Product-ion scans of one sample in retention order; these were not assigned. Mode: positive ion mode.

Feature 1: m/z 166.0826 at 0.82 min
mz_array: [84.9592,93.0652,103.0571,107.0492,120.0803,121.0852,124.0358,125.0827,125.9859,143.9964,149.0592,150.0592,162.0030,166.0857]
intensity_array: [4,2,4,1,44,8,2,2,2,3,5,2,1,100]

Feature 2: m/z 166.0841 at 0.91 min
mz_array: [84.9614,103.0560,120.0800,121.0831,131.0423,137.1006,143.9960,162.0016,166.0858]
intensity_array: [2,9,89,5,3,2,2,3,100]

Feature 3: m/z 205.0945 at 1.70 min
mz_array: [144.0755,147.0599,159.0977,160.0916,169.0813,181.9536,188.0707,189.0726,205.0938]
intensity_array: [6,4,4,4,4,7,100,16,23]

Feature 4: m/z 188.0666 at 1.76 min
mz_array: [86.0711,104.0074,105.9331,118.0692,127.1114,146.0594,157.1095,165.9810,167.9921,169.0855,181.9592]
intensity_array: [13,54,48,55,47,100,27,30,10,26,64]

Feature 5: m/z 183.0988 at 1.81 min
mz_array: [97.9659,113.0612,113.9706,123.0810,125.0342,131.9764,139.0734,141.9579,154.9924,159.9682,165.0910,170.0318,177.9835,183.1011]
intensity_array: [6,8,6,8,10,14,6,16,5,40,6,5,14,100]

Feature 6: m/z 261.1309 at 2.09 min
mz_array: [132.1012,176.9461,203.9702,207.0896,254.9537]
intensity_array: [65,72,81,100,48]

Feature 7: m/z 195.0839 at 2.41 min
mz_array: [89.0598,134.9654,151.0336,167.0337,181.0057,195.0868]
intensity_array: [15,12,9,5,13,100]

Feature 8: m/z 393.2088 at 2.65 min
mz_array: [123.1162,149.0281,157.0974,179.0010,214.0912,237.1212,280.0547,314.9052,336.8173,389.1687,393.2050]
intensity_array: [12,7,5,7,6,7,2,6,6,9,100]

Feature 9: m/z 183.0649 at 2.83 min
mz_array: [95.0468,97.9720,111.0459,113.9604,123.0397,131.9721,140.0456,141.9569,155.0711,156.0764,159.9694,160.9672,183.0624]
intensity_array: [11,5,9,3,7,8,9,6,33,12,13,13,100]

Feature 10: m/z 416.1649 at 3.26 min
mz_array: [205.0830,207.0873,217.0849,219.0887,221.1066,228.0475,235.0943,243.0645,247.0974,247.1166,265.1064,313.0849,383.1528,416.1660]
intensity_array: [27,26,19,20,36,24,20,18,19,24,17,17,17,100]

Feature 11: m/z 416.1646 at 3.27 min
mz_array: [178.0655,195.0902,205.0913,207.0946,210.0402,219.0908,221.1169,228.0439,243.0613,247.1295,265.1131,285.0767,368.1941,416.1628]
intensity_array: [11,17,17,31,9,16,10,9,11,18,11,17,10,100]

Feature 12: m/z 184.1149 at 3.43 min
mz_array: [99.0602,124.1657,125.0594,143.0905,147.0777,156.1375,159.9685,161.0994,163.1104,165.0912,167.1135,177.9770,181.1243]
intensity_array: [16,5,19,21,18,100,50,72,57,19,24,10,19]

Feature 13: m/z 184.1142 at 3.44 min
mz_array: [79.0209,97.0461,97.9712,145.1000,147.0795,154.0659,156.1381,161.0987,161.1899,162.1665,177.0224,179.1094,180.1167,184.1142]
intensity_array: [10,12,12,10,7,9,31,50,5,5,10,19,4,100]

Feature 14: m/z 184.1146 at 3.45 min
mz_array: [81.0740,94.0373,114.9639,123.0476,139.0771,156.1372,157.1457,159.9686,161.0974,161.9179,162.0981,163.1129,179.1075,184.1150]
intensity_array: [10,11,16,11,12,34,15,14,66,13,14,29,16,100]

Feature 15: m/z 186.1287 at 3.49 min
mz_array: [84.9600,93.0371,99.0598,107.0515,117.0714,145.1060,146.9588,151.0815,162.0970,163.1163,164.1075,179.9769,181.1279,186.1292]
intensity_array: [18,16,10,18,14,32,15,18,13,100,18,11,52,65]

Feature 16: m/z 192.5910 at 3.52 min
mz_array: [85.0861,113.1077,150.0876,156.1083,162.0692,164.1132,168.9513,174.9889,184.0381]
intensity_array: [16,100,23,16,25,15,19,10,15]

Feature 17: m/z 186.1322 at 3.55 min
mz_array: [102.0367,124.0833,127.0929,145.1031,146.9537,163.1151,163.9641,163.9920,164.1088,169.0832,181.0882,181.1214,181.9538,186.1320]
intensity_array: [7,9,10,18,6,100,5,3,5,10,9,18,6,66]

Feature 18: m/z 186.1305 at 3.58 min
mz_array: [83.0839,95.0452,100.9323,116.0004,125.9552,144.0943,145.1028,163.0952,163.1151,164.1159,166.0626,181.1245,182.1253,186.1298]
intensity_array: [11,3,7,12,12,7,14,8,47,7,20,18,20,100]

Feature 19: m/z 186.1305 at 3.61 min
mz_array: [85.0998,95.0161,123.0825,127.0968,159.9665,163.1141,169.0831,176.0216,177.0093,180.1086,181.0038,181.1269,186.1307]
intensity_array: [3,11,14,13,7,100,9,11,9,7,7,89,90]

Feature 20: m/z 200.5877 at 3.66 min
mz_array: [113.1020,159.9668,160.9877,174.0267,177.0617,178.0620,183.0229,183.1440,184.0908,191.1434,196.0755,199.0390]
intensity_array: [38,53,36,17,20,35,38,42,24,38,100,49]

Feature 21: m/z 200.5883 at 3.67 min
mz_array: [99.0811,114.1091,129.1021,140.0368,154.0659,157.0800,159.9714,174.0404,178.0640,183.1366,196.0753,197.0019,198.0308,199.0331]
intensity_array: [23,23,22,28,18,14,16,16,49,24,100,19,18,20]

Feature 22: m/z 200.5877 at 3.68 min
mz_array: [113.1072,166.0604,170.0707,171.0242,175.1454,178.0565,178.0745,183.1418,196.0759,197.0896,199.0433]
intensity_array: [29,34,44,27,36,29,30,33,100,27,47]

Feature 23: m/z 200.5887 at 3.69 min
mz_array: [99.0915,146.0821,149.1023,158.9558,174.0407,178.0591,191.0250,196.0745,198.0383]
intensity_array: [58,27,18,16,21,27,27,100,31]

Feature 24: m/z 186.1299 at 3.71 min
mz_array: [75.0285,93.0359,120.9795,127.0919,131.0896,162.0091,163.1145,164.1143,167.1084,181.0921,181.1268,182.1324,186.1287]
intensity_array: [8,7,7,9,7,17,100,10,2,7,25,9,100]

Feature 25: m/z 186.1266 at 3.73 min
mz_array: [75.0284,77.0031,93.0322,99.0608,119.9769,125.0644,145.0994,146.1028,146.9555,163.1134,164.1178,181.1246,182.1266]
intensity_array: [7,7,4,6,9,9,9,7,2,100,13,32,6]

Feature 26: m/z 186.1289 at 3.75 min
mz_array: [79.0222,117.0711,139.1121,145.1051,152.0705,153.0883,163.0904,163.1131,164.1159,165.1106,181.1241,181.9479,182.1285,186.1300]
intensity_array: [6,6,6,6,6,5,7,60,10,8,37,7,6,100]

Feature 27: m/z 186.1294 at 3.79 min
mz_array: [95.0195,99.0650,111.1156,125.9807,143.9942,163.1161,181.1213,186.1307]
intensity_array: [14,20,16,13,9,100,22,55]

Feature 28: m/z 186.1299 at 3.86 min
mz_array: [80.0252,116.0614,125.0973,145.1047,162.9720,163.1148,164.1143,169.0822,170.1152,181.1253,181.8900,186.1286]
intensity_array: [9,13,8,26,6,80,19,10,9,68,3,100]

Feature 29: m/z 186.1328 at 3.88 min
mz_array: [79.0211,90.0445,93.0329,113.0412,127.0920,143.9935,145.1018,146.1071,162.0081,163.1143,164.1154,181.1254,182.1253,186.1299]
intensity_array: [5,9,7,7,4,6,9,6,5,100,11,60,5,79]

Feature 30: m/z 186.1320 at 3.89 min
mz_array: [81.0661,103.0567,107.0512,116.0484,127.0909,143.0646,145.0971,147.0873,163.1150,164.1122,165.1151,181.1250,182.1308,186.1289]
intensity_array: [6,5,8,7,11,7,13,8,100,12,6,62,10,90]

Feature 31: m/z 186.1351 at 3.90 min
mz_array: [79.0197,107.0481,125.0635,127.0959,128.9489,134.9957,145.1027,146.1065,159.0399,161.9561,163.1145,164.1123,169.1202,181.1234]
intensity_array: [6,5,4,3,4,3,15,10,4,5,100,19,4,30]

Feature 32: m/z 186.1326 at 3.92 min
mz_array: [75.0228,113.0259,113.9625,125.0862,127.0943,145.0971,146.1085,163.1140,164.1173,167.1030,181.0861,181.1251,182.1295,186.1291]
intensity_array: [4,3,5,3,4,5,5,68,16,7,3,20,4,100]

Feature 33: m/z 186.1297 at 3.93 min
mz_array: [93.0341,127.0962,143.9987,145.1104,145.9295,147.1033,163.1142,164.1148,165.1150,181.1208,181.9571,182.1217,186.1285]
intensity_array: [8,6,4,16,6,8,91,5,7,29,7,6,100]

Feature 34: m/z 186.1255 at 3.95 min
mz_array: [95.0135,99.0632,107.0540,127.0916,145.0999,147.0354,152.0807,163.1148,164.1153,169.0792,181.1262]
intensity_array: [8,7,10,16,14,5,7,100,16,6,52]

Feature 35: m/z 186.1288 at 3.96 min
mz_array: [85.0838,117.0703,127.0959,128.0945,139.0812,141.1213,145.0997,163.1139,164.1190,181.1233,181.9487,182.1323,186.1294]
intensity_array: [7,5,16,7,5,6,6,96,10,40,8,5,100]

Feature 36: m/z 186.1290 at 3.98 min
mz_array: [89.0442,99.0606,100.0581,107.0374,117.9788,127.0919,128.0975,145.1107,162.0047,163.1138,164.1180,181.1263,182.1241,186.1326]
intensity_array: [8,5,8,9,8,33,7,8,6,100,13,37,5,81]

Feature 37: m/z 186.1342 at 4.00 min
mz_array: [88.0224,89.0461,99.0602,107.0592,127.0955,127.8862,145.1011,163.1149,164.1126,181.1247,181.9503,182.1279,186.1309]
intensity_array: [3,10,6,8,13,4,18,84,20,22,4,6,100]

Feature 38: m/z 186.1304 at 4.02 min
mz_array: [99.0602,107.0537,127.0933,135.0829,145.1040,162.8845,163.1133,164.1211,169.0815,169.1215,181.1313,181.9462,182.1273,186.1320]
intensity_array: [4,3,12,3,7,3,100,9,5,4,26,4,8,93]

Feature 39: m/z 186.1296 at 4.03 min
mz_array: [93.0345,99.9724,108.0542,121.0693,127.0961,139.0741,145.1050,163.1135,164.1149,169.0848,176.0820,181.1229,182.1274,186.1286]
intensity_array: [6,4,4,4,20,5,19,94,11,4,5,46,12,100]

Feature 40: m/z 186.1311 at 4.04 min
mz_array: [93.0409,99.0620,127.0919,140.0336,141.0521,145.1028,146.1011,163.1142,164.1178,170.0576,180.1164,180.9673,181.1218,186.1301]
intensity_array: [5,2,5,5,5,14,4,100,13,7,5,3,28,89]

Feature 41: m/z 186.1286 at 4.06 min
mz_array: [93.0343,99.0626,107.0540,121.0656,127.0927,139.0811,145.1045,146.9616,163.1141,164.1186,167.1381,181.1230,182.1305,186.1284]
intensity_array: [4,3,6,6,3,4,16,3,100,4,3,29,4,44]

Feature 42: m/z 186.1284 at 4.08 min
mz_array: [107.0557,121.0717,127.0959,139.0731,144.0871,145.1046,153.0929,163.1145,163.8818,164.1117,181.1247,182.1390,186.1295]
intensity_array: [3,3,3,2,2,15,2,100,2,9,33,2,75]

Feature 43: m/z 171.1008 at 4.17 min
mz_array: [93.0347,93.0663,99.0464,101.0220,125.0981,130.0047,171.1039]
intensity_array: [35,4,24,29,14,15,100]

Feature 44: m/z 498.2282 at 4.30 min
mz_array: [124.0812,152.0578,199.1470,223.1131,282.1044,293.1582,305.1606,416.1554,457.1994,457.4829,458.2041,475.2087,476.2124,477.2198]
intensity_array: [19,12,12,21,11,14,12,15,100,15,64,59,23,12]

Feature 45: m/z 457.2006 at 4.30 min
mz_array: [167.0703,179.0990,238.0625,285.1033,303.0084,311.0606,311.0742,329.9171,348.1182,361.2039,365.2061,415.0732,437.1924,457.1952]
intensity_array: [16,9,11,11,14,9,11,10,10,11,16,12,16,100]

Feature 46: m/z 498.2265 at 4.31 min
mz_array: [99.0495,107.0145,181.0897,184.0673,213.1294,252.1497,323.1152,422.1719,435.2073,436.2151,457.1961,458.1942,475.2137,495.2924]
intensity_array: [9,10,10,12,9,9,9,10,11,8,100,17,56,12]

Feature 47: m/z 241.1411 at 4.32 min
mz_array: [181.0604,204.1792,207.1792,235.0468,241.1407]
intensity_array: [21,13,9,12,100]

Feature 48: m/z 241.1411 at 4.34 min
mz_array: [240.0228,241.1405]
intensity_array: [19,100]

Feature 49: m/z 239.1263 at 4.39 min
mz_array: [85.1011,133.0882,155.9520,165.0377,203.1436,205.1176,221.1144,221.1588,221.2296,239.1252]
intensity_array: [7,6,7,3,6,6,4,6,7,100]

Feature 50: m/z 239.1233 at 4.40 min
mz_array: [124.0344,163.0779,196.1388,239.1268]
intensity_array: [14,11,19,100]

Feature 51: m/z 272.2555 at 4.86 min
mz_array: [102.0258,177.0930,197.1275,218.1665,253.1735,254.1441,254.2141,254.2514,255.2571]
intensity_array: [21,4,12,8,13,9,15,100,31]

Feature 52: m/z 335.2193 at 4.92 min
mz_array: [167.0688,213.8481,219.1299,229.2014,230.0819,243.1437,251.0487,252.9803,316.2753,318.2171,331.2141,331.7620,333.1699,335.2177]
intensity_array: [8,6,9,5,3,5,5,5,4,5,5,5,14,100]

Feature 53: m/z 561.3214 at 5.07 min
mz_array: [171.1002,189.1089,227.1240,355.2131,357.2050,374.2245,387.2303,401.2401,402.2263,415.2314,525.2977,526.3035,529.2708,559.3302]
intensity_array: [33,29,100,24,28,34,32,30,30,43,40,31,30,24]

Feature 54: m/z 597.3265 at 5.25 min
mz_array: [133.0842,147.1140,150.1489,228.1667,249.1153,256.9125,265.1856,325.1087,387.2565,396.1440,409.2248,437.2039,595.3536,597.3307]
intensity_array: [7,6,7,7,6,8,7,7,7,8,16,9,18,100]

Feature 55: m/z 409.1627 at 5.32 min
mz_array: [98.0293,144.1098,184.0751,213.9966,259.1598,267.0977,290.9981,303.1928,331.1354,343.1584,359.1404,374.2647,407.1936,409.1615]
intensity_array: [12,11,14,10,6,7,9,10,10,6,7,8,15,100]

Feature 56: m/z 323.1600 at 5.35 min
mz_array: [99.9865,133.0681,167.0733,175.0694,176.0824,185.0986,189.1047,223.1684,239.9910,251.1071,265.2577,313.9495,321.2090,323.1633]
intensity_array: [10,11,11,22,41,30,12,17,12,14,17,12,22,100]

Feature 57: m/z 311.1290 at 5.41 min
mz_array: [95.0947,142.9398,163.1456,249.1087,259.2077,263.0896,268.8172,269.2869,309.1322,309.2335,309.2961]
intensity_array: [50,91,58,37,60,56,23,86,53,43,100]

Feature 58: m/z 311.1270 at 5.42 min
mz_array: [95.0551,152.1490,160.9536,189.1187,233.1206,269.2663,277.2172,284.1506,291.1877,293.2045,295.2297,309.1649,309.2903,311.1277]
intensity_array: [15,9,7,10,8,11,11,10,8,14,7,8,7,100]

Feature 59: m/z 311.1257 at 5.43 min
mz_array: [119.0472,142.9441,148.1182,179.1002,183.1354,193.1448,211.1352,253.0390,289.1459,292.2016,309.1664,309.2088,311.1252]
intensity_array: [16,19,13,15,12,16,10,10,14,8,5,9,100]

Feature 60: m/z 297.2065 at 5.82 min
mz_array: [111.0823,123.1145,151.1045,185.0896,207.0926,223.0760,237.2220,239.2410,252.1914,254.1315,257.2510,273.1402,275.2575,297.2040]
intensity_array: [16,12,12,10,14,10,10,11,10,10,17,9,10,100]

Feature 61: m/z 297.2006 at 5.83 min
mz_array: [107.9669,125.0759,197.0961,206.0759,214.9188,239.2328,255.1552,257.2474,265.0195,273.9564,277.2133,279.2378,279.9431,280.2244]
intensity_array: [80,50,39,27,74,55,56,100,32,79,73,21,48,71]

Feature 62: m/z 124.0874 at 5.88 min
mz_array: [123.0816,123.1184,124.0371,124.0861]
intensity_array: [9,9,19,100]

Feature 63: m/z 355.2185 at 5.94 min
mz_array: [95.0158,107.0698,211.1342,219.1115,242.1443,272.1610,296.1531,303.2715,313.2812,331.2066,331.2992,333.3025,335.8754,353.2551]
intensity_array: [17,100,16,18,18,16,12,14,10,12,25,33,16,7]

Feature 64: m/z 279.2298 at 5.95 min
mz_array: [93.0716,95.0834,96.0878,109.0988,127.1114,136.1160,163.1088,169.0164,178.1255,206.1657,209.1452,218.0423,250.8817,279.2289]
intensity_array: [19,14,13,29,15,17,16,17,14,15,15,14,15,100]

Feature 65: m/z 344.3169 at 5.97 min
mz_array: [80.9499,88.0779,106.0868,107.0959,113.0598,133.0786,141.0739,197.0563,205.1195,229.1050,237.0978,283.2636,344.3213]
intensity_array: [24,21,15,5,15,11,13,14,18,15,9,20,100]

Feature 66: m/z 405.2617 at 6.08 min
mz_array: [175.1386,187.0427,188.0596,240.9764,283.2617,284.2688,285.2732,293.1353,325.1994,357.2319,387.2472,403.2806,403.3591,405.2615]
intensity_array: [9,10,5,10,67,40,19,6,5,7,10,7,47,100]

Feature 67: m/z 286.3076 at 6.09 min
mz_array: [169.1191,185.2117,199.1561,244.2364,268.3061,271.2181,286.3086]
intensity_array: [8,10,6,9,15,9,100]

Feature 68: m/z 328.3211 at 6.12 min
mz_array: [93.0669,104.0670,165.1131,175.1144,189.0527,199.0346,285.2780,286.2871,293.2118,295.2343,307.2126,311.1907,312.3238,328.3176]
intensity_array: [7,8,5,12,9,5,7,8,6,4,12,7,6,100]

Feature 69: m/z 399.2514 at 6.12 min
mz_array: [83.0880,103.0992,199.0732,209.1541,223.1395,283.2641,284.2583,296.2986,299.1611,300.1661,304.1526,397.1917,397.2722,399.2558]
intensity_array: [17,17,71,16,15,24,13,28,100,30,14,13,13,89]

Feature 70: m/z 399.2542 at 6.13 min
mz_array: [101.0964,123.0452,149.1296,173.1317,199.0611,266.0158,275.1958,283.2584,296.2851,297.2951,299.1620,299.3146,353.2313,397.1741]
intensity_array: [17,17,18,20,23,18,16,24,12,15,100,8,11,20]

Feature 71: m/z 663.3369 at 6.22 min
mz_array: [109.1048,133.0899,177.1224,227.1225,255.1745,269.1617,283.1189,385.2307,427.3185,519.2475,543.3917,543.5767,661.3474,663.3358]
intensity_array: [4,3,2,3,5,3,3,3,2,3,10,4,3,100]

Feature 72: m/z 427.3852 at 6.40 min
mz_array: [183.1060,194.0488,229.1844,299.2027,322.9128,324.3266,325.3280,368.3649,376.2540,385.1680,385.2490,386.1730,411.3794,427.3868]
intensity_array: [6,6,5,4,4,100,33,5,4,4,5,3,4,41]

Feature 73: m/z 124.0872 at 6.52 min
mz_array: [123.0929,123.1134,124.0373,124.0865]
intensity_array: [31,12,62,100]

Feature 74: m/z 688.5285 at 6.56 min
mz_array: [89.0575,133.0871,175.1044,177.1137,213.2246,277.2112,321.2509,389.3188,396.1863,424.2912,452.1889,465.3228,671.4990,688.5353]
intensity_array: [11,25,22,24,12,11,14,11,17,11,11,13,15,100]

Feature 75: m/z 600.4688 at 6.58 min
mz_array: [89.0553,90.0643,165.0250,177.1106,186.1216,221.1271,247.1094,285.1798,323.2496,408.3362,415.2523,583.4509,584.4459,600.4611]
intensity_array: [10,11,8,19,7,11,11,9,8,8,16,34,27,100]

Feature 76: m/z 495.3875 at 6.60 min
mz_array: [83.0856,133.0879,135.0903,175.0904,177.1107,213.2118,270.8526,271.1736,283.1791,302.2944,327.1972,353.2451,435.2584,493.3247]
intensity_array: [60,78,59,53,57,46,45,63,100,43,66,50,47,46]

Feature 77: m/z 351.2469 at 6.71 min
mz_array: [95.0836,114.0994,157.0877,181.0840,228.9844,261.2102,310.1453,331.2982,349.2524,349.2955,351.2487]
intensity_array: [16,3,15,16,5,15,11,14,13,26,100]

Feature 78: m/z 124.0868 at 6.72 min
mz_array: [123.0914,124.0345,124.0832,124.1079]
intensity_array: [11,30,100,7]

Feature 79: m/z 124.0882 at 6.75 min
mz_array: [123.0967,124.0345,124.0857]
intensity_array: [3,10,100]

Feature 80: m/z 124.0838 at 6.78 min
mz_array: [107.0576,124.0856]
intensity_array: [4,100]

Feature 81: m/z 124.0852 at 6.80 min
mz_array: [101.7120,124.0876]
intensity_array: [3,100]

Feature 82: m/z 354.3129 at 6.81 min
mz_array: [85.1032,95.0203,95.0855,129.0735,171.0130,199.1024,213.1646,230.1368,313.2926,331.3019,332.3035,333.3069,349.3107,354.3176]
intensity_array: [10,9,10,9,9,8,9,10,33,69,35,16,17,100]

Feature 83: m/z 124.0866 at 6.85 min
mz_array: [123.0928,124.0370,124.0861]
intensity_array: [5,16,100]

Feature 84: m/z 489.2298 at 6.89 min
mz_array: [93.0708,105.0689,106.0720,111.0466,119.0490,147.1204,163.0747,201.1648,249.1115,250.1261,388.2513,420.1671,471.3539,487.3600]
intensity_array: [13,100,24,16,28,13,17,11,51,13,13,12,11,62]

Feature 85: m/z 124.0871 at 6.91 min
mz_array: [123.0900,124.0345,124.0872]
intensity_array: [7,17,100]

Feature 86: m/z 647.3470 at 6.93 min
mz_array: [137.1287,159.1015,307.1435,373.2079,455.3188,461.3077,527.3871,527.4246,528.3792,567.3906,567.4340,569.3287,627.4003,647.3439]
intensity_array: [3,3,2,2,3,3,5,4,3,4,3,2,2,100]

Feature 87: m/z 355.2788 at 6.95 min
mz_array: [95.0143,99.0614,101.0442,131.0861,195.1036,231.1185,250.8013,252.1413,303.1779,314.2937,331.3067,332.2252,333.3079,355.2820]
intensity_array: [7,7,6,7,6,9,6,6,6,6,38,6,7,100]

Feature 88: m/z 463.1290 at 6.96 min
mz_array: [109.0642,167.0572,168.0565,207.0342,223.0641,224.0556,281.0473,285.0088,297.0807,298.0754,299.0596,301.0611,355.0733,371.1004]
intensity_array: [29,94,34,34,100,41,39,31,75,36,48,42,38,31]

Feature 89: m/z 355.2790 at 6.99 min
mz_array: [95.0151,117.0743,136.0887,159.1345,163.1491,164.1198,195.2159,313.2814,321.2570,331.3020,332.3086,333.2994,350.3122,355.2814]
intensity_array: [5,6,6,5,5,6,7,7,6,47,8,7,5,100]

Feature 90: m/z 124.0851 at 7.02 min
mz_array: [124.0360,124.0862,124.1483]
intensity_array: [22,100,2]

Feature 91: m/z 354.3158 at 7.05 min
mz_array: [97.0437,113.0754,223.1547,231.1450,237.1052,239.0904,246.2029,295.2800,313.2948,314.2979,331.3044,332.2986,332.3238,354.3146]
intensity_array: [14,11,11,13,11,10,10,11,51,10,74,14,21,100]

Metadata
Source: Homo sapiens
MS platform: maXis
Preparation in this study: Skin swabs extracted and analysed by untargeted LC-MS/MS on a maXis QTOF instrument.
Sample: clinical group: psoriasis; material: skin swab
Dataset: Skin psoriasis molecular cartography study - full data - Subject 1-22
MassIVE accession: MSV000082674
